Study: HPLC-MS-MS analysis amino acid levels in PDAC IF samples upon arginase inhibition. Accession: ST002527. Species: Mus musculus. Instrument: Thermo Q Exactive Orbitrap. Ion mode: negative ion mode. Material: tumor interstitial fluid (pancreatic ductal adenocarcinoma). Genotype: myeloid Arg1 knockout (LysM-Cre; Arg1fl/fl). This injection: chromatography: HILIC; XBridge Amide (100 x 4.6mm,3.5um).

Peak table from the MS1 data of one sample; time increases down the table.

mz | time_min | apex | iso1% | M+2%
326.110 | 7.92 | 5.4e4 | - | -
282.252 | 7.92 | 4.6e4 | - | -
127.883 | 7.92 | 4.6e4 | - | -
126.056 | 7.92 | 4.5e4 | - | -
189.091 | 7.94 | 4.8e5 | - | -
133.052 | 7.94 | 3.0e5 | - | -
201.025 | 7.94 | 2.6e5 | - | -
274.051 | 7.94 | 2.1e5 | - | -
181.966 | 7.94 | 2.0e5 | - | -
208.119 | 7.94 | 1.3e5 | - | -
196.073 | 7.94 | 1.2e5 | - | -
236.078 | 7.94 | 1.2e5 | - | -
116.038 | 7.94 | 1.1e5 | - | -
197.940 | 7.94 | 1.1e5 | - | -
220.062 | 7.94 | 8.4e4 | - | -
280.067 | 7.94 | 8.3e4 | - | -
212.060 | 7.94 | 7.7e4 | - | -
148.991 | 7.94 | 7.1e4 | - | -
345.098 | 7.94 | 6.7e4 | - | -
299.073 | 7.94 | 4.8e4 | - | -
361.092 | 7.97 | 4.8e5 | - | -
123.989 | 7.97 | 2.2e5 | - | -
124.021 | 7.97 | 1.9e5 | - | -
117.069 | 7.97 | 1.4e5 | - | -
120.079 | 7.97 | 7.2e4 | - | -
304.034 | 7.97 | 5.5e4 | - | -
304.236 | 7.97 | 3.6e4 | - | -
297.973 | 7.99 | 1.2e5 | - | -
411.994 | 7.99 | 7.2e4 | - | -
236.021 | 7.99 | 5.0e4 | - | -
281.996 | 8.01 | 2.3e5 | - | -
173.057 | 8.01 | 1.8e5 | - | -
134.028 | 8.01 | 1.5e5 | - | -
166.029 | 8.01 | 1.4e5 | - | -
63.962 | 8.01 | 9.7e4 | - | -
112.023 | 8.01 | 7.7e4 | - | -
93.972 | 8.01 | 5.9e4 | - | -
251.995 | 8.01 | 5.1e4 | - | -
191.995 | 8.01 | 4.6e4 | - | -
287.052 | 8.04 | 6.8e5 | 12 | -
89.002 | 8.04 | 5.6e5 | - | -
89.113 | 8.04 | 5.4e5 | - | -
131.046 | 8.04 | 4.1e5 | - | -
124.652 | 8.04 | 2.0e5 | - | -
499.051 | 8.04 | 1.8e5 | - | -
116.106 | 8.04 | 1.3e5 | - | -
134.895 | 8.04 | 1.2e5 | - | -
125.998 | 8.04 | 1.1e5 | - | -
128.007 | 8.04 | 8.7e4 | - | -
121.088 | 8.04 | 7.6e4 | - | -
346.991 | 8.04 | 7.6e4 | - | -
80.965 | 8.04 | 4.9e4 | - | -
94.981 | 8.04 | 4.5e4 | - | -
66.018 | 8.04 | 3.6e4 | - | -
221.984 | 8.06 | 5.3e5 | - | -
124.297 | 8.06 | 2.0e5 | - | -
374.037 | 8.06 | 1.6e5 | - | -
253.093 | 8.06 | 1.6e5 | - | -
334.081 | 8.06 | 1.5e5 | - | -
181.029 | 8.06 | 1.4e5 | - | -
163.025 | 8.06 | 1.3e5 | - | -
118.030 | 8.06 | 1.2e5 | - | -
132.030 | 8.06 | 1.0e5 | - | -
157.087 | 8.06 | 7.2e4 | - | -
159.103 | 8.06 | 6.0e4 | - | -
115.941 | 8.06 | 5.6e4 | - | -
185.082 | 8.06 | 5.3e4 | - | -
62.257 | 8.06 | 4.0e4 | - | -
271.004 | 8.08 | 7.0e5 | - | -
206.010 | 8.08 | 6.5e5 | - | -
123.719 | 8.08 | 3.1e5 | - | -
123.969 | 8.08 | 3.0e5 | - | -
124.018 | 8.08 | 2.8e5 | - | -
123.366 | 8.08 | 2.0e5 | - | -
352.122 | 8.08 | 2.0e5 | - | -
124.295 | 8.08 | 1.8e5 | - | -
174.041 | 8.08 | 1.8e5 | - | -
106.981 | 8.08 | 1.5e5 | - | -
288.975 | 8.08 | 1.3e5 | - | -
171.066 | 8.08 | 1.2e5 | - | -
193.072 | 8.08 | 9.2e4 | - | -
259.130 | 8.08 | 7.6e4 | - | -
273.000 | 8.08 | 7.5e4 | - | -
254.034 | 8.08 | 7.3e4 | - | -
171.103 | 8.08 | 5.9e4 | - | -
89.082 | 8.08 | 4.6e4 | - | -
173.082 | 8.11 | 3.0e5 | - | -
175.016 | 8.11 | 2.6e5 | - | -
119.976 | 8.11 | 2.1e5 | - | -
124.655 | 8.11 | 1.5e5 | - | -
287.128 | 8.11 | 1.2e5 | - | -
125.900 | 8.11 | 1.1e5 | - | -
81.953 | 8.11 | 9.3e4 | - | -
365.090 | 8.11 | 5.8e4 | - | -
316.034 | 8.13 | 6.3e5 | 12 | -
306.086 | 8.13 | 4.7e5 | - | -
124.043 | 8.13 | 3.5e5 | - | -
123.991 | 8.13 | 3.3e5 | - | -
297.046 | 8.13 | 1.6e5 | - | -
370.058 | 8.13 | 6.9e4 | - | -
212.998 | 8.13 | 4.9e4 | - | -
226.012 | 8.15 | 5.3e5 | - | -
159.030 | 8.15 | 4.6e5 | - | -
281.051 | 8.15 | 4.4e5 | - | -
309.046 | 8.15 | 3.2e5 | - | -
298.024 | 8.15 | 2.9e5 | - | -
351.057 | 8.15 | 2.7e5 | - | -
190.036 | 8.15 | 2.5e5 | - | -
263.041 | 8.15 | 2.5e5 | - | -
211.001 | 8.15 | 2.3e5 | - | -
114.052 | 8.15 | 2.0e5 | - | -
325.095 | 8.15 | 2.0e5 | - | -
271.103 | 8.15 | 1.9e5 | - | -
114.088 | 8.15 | 8.6e4 | - | -
175.268 | 8.15 | 8.2e4 | - | -
279.036 | 8.15 | 5.8e4 | - | -
341.073 | 8.15 | 4.6e4 | - | -
252.145 | 8.15 | 3.7e4 | - | -
254.015 | 8.18 | 3.8e5 | - | -
367.052 | 8.18 | 2.9e5 | - | -
133.052 | 8.18 | 2.5e5 | - | -
317.109 | 8.18 | 1.6e5 | - | -
228.009 | 8.18 | 1.5e5 | - | -
158.912 | 8.18 | 1.2e5 | - | -
196.059 | 8.18 | 9.2e4 | - | -
293.051 | 8.18 | 9.2e4 | - | -
122.033 | 8.18 | 8.7e4 | - | -
157.051 | 8.18 | 7.6e4 | - | -
371.137 | 8.18 | 7.0e4 | - | -
189.077 | 8.18 | 6.9e4 | - | -
202.072 | 8.18 | 6.8e4 | - | -
111.009 | 8.20 | 6.7e5 | 7 | -
233.030 | 8.20 | 5.8e5 | 13 | -
174.017 | 8.20 | 3.9e5 | - | -
112.988 | 8.20 | 3.8e5 | - | -
123.902 | 8.20 | 3.3e5 | - | -
292.036 | 8.20 | 2.7e5 | - | -
128.072 | 8.20 | 2.6e5 | - | -
119.067 | 8.20 | 2.2e5 | - | -
159.066 | 8.20 | 2.2e5 | - | -
212.033 | 8.20 | 1.5e5 | - | -
383.047 | 8.20 | 1.3e5 | - | -
236.005 | 8.20 | 1.2e5 | - | -
323.079 | 8.20 | 1.0e5 | - | -
87.045 | 8.20 | 9.0e4 | - | -
156.912 | 8.20 | 7.3e4 | - | -
320.063 | 8.20 | 6.6e4 | - | -
186.114 | 8.20 | 4.1e4 | - | -
156.005 | 8.20 | 4.1e4 | - | -
315.093 | 8.23 | 4.3e5 | 11 | -
89.002 | 8.23 | 4.1e5 | - | -
89.034 | 8.23 | 2.9e5 | - | -
353.096 | 8.23 | 2.1e5 | - | -
305.051 | 8.23 | 1.9e5 | - | -
353.073 | 8.23 | 1.8e5 | - | -
303.036 | 8.23 | 1.7e5 | - | -
241.093 | 8.23 | 1.5e5 | - | -
125.900 | 8.23 | 1.3e5 | - | -
179.046 | 8.23 | 1.2e5 | - | -
88.635 | 8.23 | 1.2e5 | - | -
114.936 | 8.23 | 1.2e5 | - | -
115.053 | 8.23 | 1.1e5 | - | -
127.040 | 8.23 | 5.7e4 | - | -
89.054 | 8.23 | 5.7e4 | - | -
359.048 | 8.23 | 5.7e4 | - | -
224.023 | 8.23 | 5.5e4 | - | -
126.031 | 8.23 | 5.4e4 | - | -
60.020 | 8.23 | 3.7e4 | - | -
294.119 | 8.25 | 3.2e5 | - | -
369.121 | 8.25 | 1.6e5 | - | -
311.098 | 8.25 | 9.1e4 | - | -
364.092 | 8.25 | 8.5e4 | - | -
266.055 | 8.25 | 7.8e4 | - | -
341.109 | 8.25 | 6.9e4 | - | -
280.236 | 8.25 | 5.3e4 | - | -
335.049 | 8.27 | 3.8e5 | - | -
337.054 | 8.27 | 3.3e5 | 11 | -
98.007 | 8.27 | 2.9e5 | - | -
264.058 | 8.27 | 2.0e5 | - | -
89.200 | 8.27 | 1.8e5 | - | -
300.133 | 8.27 | 1.1e5 | - | -
326.058 | 8.27 | 8.5e4 | - | -
457.170 | 8.27 | 7.8e4 | - | -
129.325 | 8.27 | 6.6e4 | - | -
368.125 | 8.27 | 6.0e4 | - | -
146.054 | 8.27 | 5.9e4 | - | -
203.083 | 8.27 | 5.8e4 | - | -
296.135 | 8.27 | 5.7e4 | - | -
222.111 | 8.27 | 5.4e4 | - | -
215.120 | 8.27 | 5.3e4 | - | -
318.113 | 8.27 | 3.9e4 | - | -
88.967 | 8.27 | 3.3e4 | - | -
309.083 | 8.30 | 5.7e5 | 21 | -
242.052 | 8.30 | 5.1e5 | - | -
408.145 | 8.30 | 3.5e5 | 17 | -
347.085 | 8.30 | 3.3e5 | - | -
169.008 | 8.30 | 3.0e5 | - | -
168.019 | 8.30 | 2.7e5 | - | -
359.120 | 8.30 | 2.4e5 | - | -
315.041 | 8.30 | 2.0e5 | - | -
